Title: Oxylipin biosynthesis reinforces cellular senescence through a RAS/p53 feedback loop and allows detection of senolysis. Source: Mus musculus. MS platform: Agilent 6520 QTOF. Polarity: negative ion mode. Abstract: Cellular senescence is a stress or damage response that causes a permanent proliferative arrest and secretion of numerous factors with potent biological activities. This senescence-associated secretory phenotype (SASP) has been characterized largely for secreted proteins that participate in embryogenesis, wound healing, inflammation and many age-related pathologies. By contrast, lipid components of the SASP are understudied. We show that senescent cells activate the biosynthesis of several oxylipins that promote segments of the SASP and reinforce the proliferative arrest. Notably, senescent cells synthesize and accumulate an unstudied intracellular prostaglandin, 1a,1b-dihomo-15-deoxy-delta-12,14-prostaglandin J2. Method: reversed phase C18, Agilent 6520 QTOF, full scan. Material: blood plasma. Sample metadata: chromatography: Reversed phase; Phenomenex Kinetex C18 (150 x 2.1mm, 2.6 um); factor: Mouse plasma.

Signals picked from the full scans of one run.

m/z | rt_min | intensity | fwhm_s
761.696 | 32.79 | 1.6e3 | 9
1055.920 | 32.79 | 1.5e3 | 27
752.351 | 32.79 | 1.5e3 | 30
772.642 | 32.79 | 1.5e3 | 24
863.750 | 32.79 | 1.4e3 | 12
981.701 | 32.79 | 1.2e3 | 12
770.866 | 32.79 | 1.1e3 | 12
917.792 | 32.79 | 1.0e3 | 8
674.641 | 32.81 | 1.3e3 | 11
114.064 | 32.81 | 1.2e3 | 21
1045.880 | 32.81 | 8.1e2 | 12
492.325 | 32.83 | 2.2e3 | 15
760.717 | 32.83 | 1.9e3 | 116
185.080 | 32.83 | 1.9e3 | 23
720.377 | 32.83 | 1.3e3 | 8
109.029 | 32.83 | 1.3e3 | 44
1059.878 | 32.83 | 9.1e2 | 11
167.142 | 32.83 | 9.1e2 | 6
521.458 | 32.83 | 8.9e2 | 9
667.141 | 32.84 | 2.5e3 | 47
825.626 | 32.84 | 2.4e3 | 7
425.306 | 32.84 | 1.7e3 | 12
249.963 | 32.84 | 1.3e3 | 18
921.718 | 32.84 | 1.3e3 | 9
514.892 | 32.84 | 1.1e3 | 46
1031.849 | 32.84 | 1.1e3 | 13
479.458 | 32.86 | 1.8e3 | 15
183.066 | 32.86 | 1.3e3 | 6
859.751 | 32.86 | 1.1e3 | 9
337.238 | 32.86 | 8.2e2 | 9
157.050 | 32.88 | 1.8e3 | 18
143.034 | 32.88 | 1.7e3 | 33
577.534 | 32.88 | 1.5e3 | 13
143.104 | 32.88 | 1.5e3 | 35
190.944 | 32.88 | 1.4e3 | 15
101.022 | 32.88 | 1.3e3 | 28
295.220 | 32.88 | 1.2e3 | 12
282.251 | 32.88 | 1.1e3 | 8
507.049 | 32.88 | 9.7e2 | 38
791.688 | 32.88 | 9.6e2 | 6
793.645 | 32.89 | 1.4e3 | 6
949.734 | 32.89 | 1.1e3 | 14
833.708 | 32.89 | 1.1e3 | 13
805.709 | 32.89 | 1.1e3 | 7
165.127 | 32.91 | 1.3e3 | 11
933.766 | 32.91 | 1.0e3 | 8
807.646 | 32.91 | 9.8e2 | 8
961.822 | 32.91 | 9.7e2 | 18
139.107 | 32.93 | 2.1e3 | 9
769.553 | 32.93 | 1.2e3 | 14
645.587 | 32.93 | 1.1e3 | 13
592.566 | 32.93 | 8.6e2 | 10
826.614 | 32.94 | 1.8e3 | 20
325.227 | 32.94 | 1.6e3 | 8
969.627 | 32.94 | 1.6e3 | 8
679.582 | 32.94 | 1.5e3 | 11
194.988 | 32.94 | 1.4e3 | 15
466.465 | 32.94 | 8.2e2 | 9
123.080 | 32.96 | 2.2e3 | 39
713.604 | 32.96 | 1.7e3 | 14
634.609 | 32.96 | 1.3e3 | 19
549.531 | 32.96 | 1.2e3 | 6
118.060 | 32.96 | 9.2e2 | 24
507.468 | 32.98 | 1.6e3 | 7
506.052 | 32.98 | 1.6e3 | 41
133.053 | 32.98 | 1.3e3 | 15
151.074 | 32.98 | 1.3e3 | 27
593.121 | 32.98 | 1.2e3 | 21
167.139 | 32.98 | 1.0e3 | 9
425.322 | 32.98 | 8.2e2 | 11
916.605 | 32.99 | 1.8e3 | 25
591.568 | 32.99 | 1.3e3 | 8
765.592 | 32.99 | 1.3e3 | 9
171.064 | 33.01 | 1.4e3 | 10
593.529 | 33.01 | 9.8e2 | 11
211.132 | 33.03 | 1.8e3 | 13
221.151 | 33.03 | 1.8e3 | 9
633.606 | 33.03 | 1.3e3 | 14
675.647 | 33.03 | 1.3e3 | 5
577.525 | 33.03 | 1.1e3 | 9
799.670 | 33.03 | 1.0e3 | 12
828.651 | 33.03 | 1.0e3 | 12
368.360 | 33.03 | 9.5e2 | 10
605.551 | 33.03 | 8.6e2 | 6
297.232 | 33.05 | 1.5e3 | 10
866.587 | 33.05 | 1.5e3 | 10
734.675 | 33.05 | 1.3e3 | 11
752.364 | 33.05 | 1.2e3 | 12
970.619 | 33.05 | 1.1e3 | 24
829.619 | 33.05 | 1.1e3 | 9
893.729 | 33.05 | 8.1e2 | 10
741.528 | 33.06 | 2.4e3 | 31
771.645 | 33.06 | 1.5e3 | 12
179.138 | 33.06 | 8.5e2 | 10
89.033 | 33.08 | 1.2e3 | 9
273.134 | 33.10 | 1.3e3 | 9
247.118 | 33.10 | 1.2e3 | 15
365.254 | 33.10 | 1.0e3 | 11
903.752 | 33.10 | 8.4e2 | 8
171.099 | 33.13 | 1.6e3 | 20
109.063 | 33.13 | 1.0e3 | 9
593.519 | 33.13 | 8.0e2 | 8
825.624 | 33.15 | 2.0e3 | 14
720.373 | 33.15 | 9.4e2 | 6
656.887 | 33.15 | 8.9e2 | 20
169.082 | 33.16 | 2.0e3 | 10
177.090 | 33.16 | 8.2e2 | 9
155.105 | 33.18 | 1.7e3 | 12
709.944 | 33.18 | 1.3e3 | 34
279.228 | 33.18 | 1.0e3 | 7
763.626 | 33.20 | 1.9e3 | 12
200.122 | 33.20 | 1.8e3 | 12
667.138 | 33.20 | 1.4e3 | 9
757.594 | 33.20 | 1.0e3 | 5
285.269 | 33.20 | 9.1e2 | 11
171.066 | 33.21 | 1.2e3 | 9
491.320 | 33.21 | 8.1e2 | 10
157.049 | 33.23 | 1.1e3 | 8
281.244 | 33.28 | 1.6e3 | 6
109.066 | 33.28 | 8.1e2 | 13
135.081 | 33.28 | 7.7e2 | 7
1037.006 | 33.30 | 7.8e2 | 9
966.000 | 33.35 | 1.6e3 | 8
498.912 | 33.35 | 1.2e3 | 6
127.001 | 33.35 | 9.0e2 | 12
786.843 | 33.35 | 7.3e2 | 11
152.986 | 33.38 | 9.6e2 | 28
498.916 | 33.40 | 1.4e3 | 17
130.085 | 33.40 | 1.2e3 | 10
281.247 | 33.52 | 1.8e3 | 30
384.935 | 33.60 | 1.8e3 | 7
983.016 | 33.60 | 1.0e3 | 21
389.291 | 33.70 | 8.0e2 | 36
101.002 | 33.72 | 2.2e3 | 39
150.998 | 33.79 | 8.4e2 | 51
186.104 | 33.80 | 1.6e3 | 8
378.921 | 33.80 | 1.1e3 | 6
249.963 | 33.84 | 1.7e3 | 11
285.030 | 33.85 | 1.2e3 | 24
215.127 | 33.85 | 8.8e2 | 40
768.859 | 33.90 | 9.6e2 | 9
656.883 | 33.90 | 8.6e2 | 7
218.933 | 33.95 | 1.3e3 | 39
201.025 | 33.95 | 1.1e3 | 39
378.920 | 33.95 | 7.8e2 | 17
769.867 | 33.97 | 8.4e2 | 10
770.863 | 33.97 | 8.3e2 | 29
418.325 | 34.00 | 7.9e2 | 24
176.989 | 34.04 | 2.0e3 | 13
172.941 | 34.04 | 1.5e3 | 29
299.006 | 34.06 | 1.5e3 | 24
709.944 | 34.09 | 8.4e2 | 25
1036.989 | 34.11 | 1.1e3 | 28
220.994 | 34.16 | 9.5e2 | 19
216.935 | 34.21 | 2.0e3 | 21
416.982 | 34.21 | 9.3e2 | 14
650.954 | 34.22 | 7.5e2 | 14
176.988 | 34.27 | 2.4e3 | 24
116.972 | 34.29 | 1.4e3 | 23
180.973 | 34.29 | 8.9e2 | 17
492.963 | 34.32 | 1.8e3 | 18
574.966 | 34.32 | 1.1e3 | 29
983.022 | 34.32 | 9.4e2 | 16
520.911 | 34.36 | 2.5e3 | 4
281.248 | 34.36 | 1.4e3 | 27
1112.988 | 34.38 | 1.2e3 | 64
155.978 | 34.38 | 8.0e2 | 24
146.987 | 34.39 | 7.9e2 | 15
770.871 | 34.46 | 7.6e2 | 13
249.962 | 34.49 | 1.2e3 | 9
130.087 | 34.51 | 7.6e2 | 9
362.942 | 34.56 | 1.1e3 | 13
983.008 | 34.56 | 9.9e2 | 10
492.964 | 34.56 | 9.0e2 | 13
216.933 | 34.61 | 1.1e3 | 7
768.867 | 34.66 | 1.3e3 | 38
299.005 | 34.71 | 1.1e3 | 45
416.977 | 34.71 | 7.7e2 | 24
1055.954 | 34.75 | 1.5e3 | 26
176.992 | 34.78 | 8.9e2 | 6
249.962 | 34.85 | 1.4e3 | 16
770.860 | 34.86 | 7.7e2 | 14
1112.977 | 34.90 | 1.0e3 | 9
983.021 | 34.91 | 9.4e2 | 11
268.955 | 34.93 | 7.9e2 | 9
117.056 | 34.96 | 1.6e3 | 7
1036.992 | 34.96 | 1.1e3 | 27
218.006 | 35.01 | 2.0e3 | 20
268.954 | 35.08 | 8.6e2 | 24
770.867 | 35.08 | 7.4e2 | 21
1055.941 | 35.15 | 1.4e3 | 107
117.055 | 35.17 | 1.5e3 | 13
384.934 | 35.27 | 1.8e3 | 6
194.986 | 35.32 | 1.9e3 | 10
395.938 | 35.47 | 7.7e2 | 15
281.247 | 35.65 | 9.6e2 | 8
194.989 | 35.67 | 2.1e3 | 27
268.953 | 35.71 | 7.8e2 | 20
